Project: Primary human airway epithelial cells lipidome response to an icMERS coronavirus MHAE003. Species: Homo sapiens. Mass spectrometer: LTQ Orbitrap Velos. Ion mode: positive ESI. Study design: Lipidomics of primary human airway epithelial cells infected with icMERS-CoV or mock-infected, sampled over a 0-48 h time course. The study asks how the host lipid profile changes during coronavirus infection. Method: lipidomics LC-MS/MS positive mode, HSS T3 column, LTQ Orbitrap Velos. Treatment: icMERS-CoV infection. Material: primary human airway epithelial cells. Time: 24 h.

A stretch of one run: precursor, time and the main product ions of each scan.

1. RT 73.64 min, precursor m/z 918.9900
**strong, >30%** 884.1865; 901.2410; 902.1802
**medium, 10-30%** 650.9529; 866.1198; 900.2006
**weak, <10%** 550.7585; 563.7161; 594.9020; 619.8977; 651.9756; 667.4436; 858.0244; 883.2177

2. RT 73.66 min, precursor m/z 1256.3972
**strong, >30%** 694.8592; 695.8662; 1196.5833; 1200.4326; 1238.6078
**medium, 10-30%** 653.7911; 669.8187; 681.7513; 1130.4207; 1182.6241
**weak, <10%** 625.7423; 665.1036; 1220.6166; 1239.5315

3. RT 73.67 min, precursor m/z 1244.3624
**strong, >30%** 580.6391; 608.6696; 664.7322
**medium, 10-30%** 636.7010
**weak, <10%** 352.3938

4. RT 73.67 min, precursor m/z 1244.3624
**strong, >30%** 580.8479; 664.9461
**medium, 10-30%** 608.8829; 636.9091

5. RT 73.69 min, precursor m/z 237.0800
**strong, >30%** 116.9680; 195.0358
**medium, 10-30%** 237.0829
**weak, <10%** 134.9784

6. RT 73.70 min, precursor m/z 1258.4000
**strong, >30%** 594.8271; 664.9976
**medium, 10-30%** 608.8630; 622.9910; 651.1031; 1240.5651
**weak, <10%** 636.9817; 669.8505; 697.8789; 709.2622; 1198.5645; 1202.5557; 1203.2618; 1241.4368

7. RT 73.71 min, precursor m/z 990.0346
**strong, >30%** 934.8212; 990.0419
**medium, 10-30%** 95.0857; 109.1002; 173.0961; 195.9358; 204.1011; 464.6884; 506.2381; 605.0076; 693.1953; 916.0418; 933.7959; 972.9808

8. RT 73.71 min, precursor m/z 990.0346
**strong, >30%** 578.7180; 606.7239; 689.8326; 690.8671; 691.8678; 717.8571; 935.1156; 956.2832; 973.2419; 974.2883
**medium, 10-30%** 579.7479; 592.9379; 607.7574; 688.8669

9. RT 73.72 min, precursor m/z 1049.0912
**strong, >30%** 936.8369; 992.8977; 1049.0887
**medium, 10-30%** 131.0700; 935.8325
**weak, <10%** 113.0596; 121.1015; 123.1172; 629.5242; 880.7731; 1031.0704

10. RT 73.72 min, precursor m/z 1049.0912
**strong, >30%** 993.2017
**medium, 10-30%** 1031.4272
**weak, <10%** 937.1313; 992.2000

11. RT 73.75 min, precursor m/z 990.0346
**strong, >30%** 577.7197; 578.7302; 606.7503; 688.8596; 689.8833; 690.8786; 716.8893; 972.1489; 973.1967
**medium, 10-30%** 605.7824; 634.7971; 687.8328; 715.9014; 934.1764

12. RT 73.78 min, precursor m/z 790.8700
**strong, >30%** 790.8743
**medium, 10-30%** 184.0734
**weak, <10%** 185.0773; 272.2939; 282.3160; 286.3108; 296.3314; 300.3260; 328.3575; 338.3774; 356.3889; 534.5971; 592.6756; 772.8641
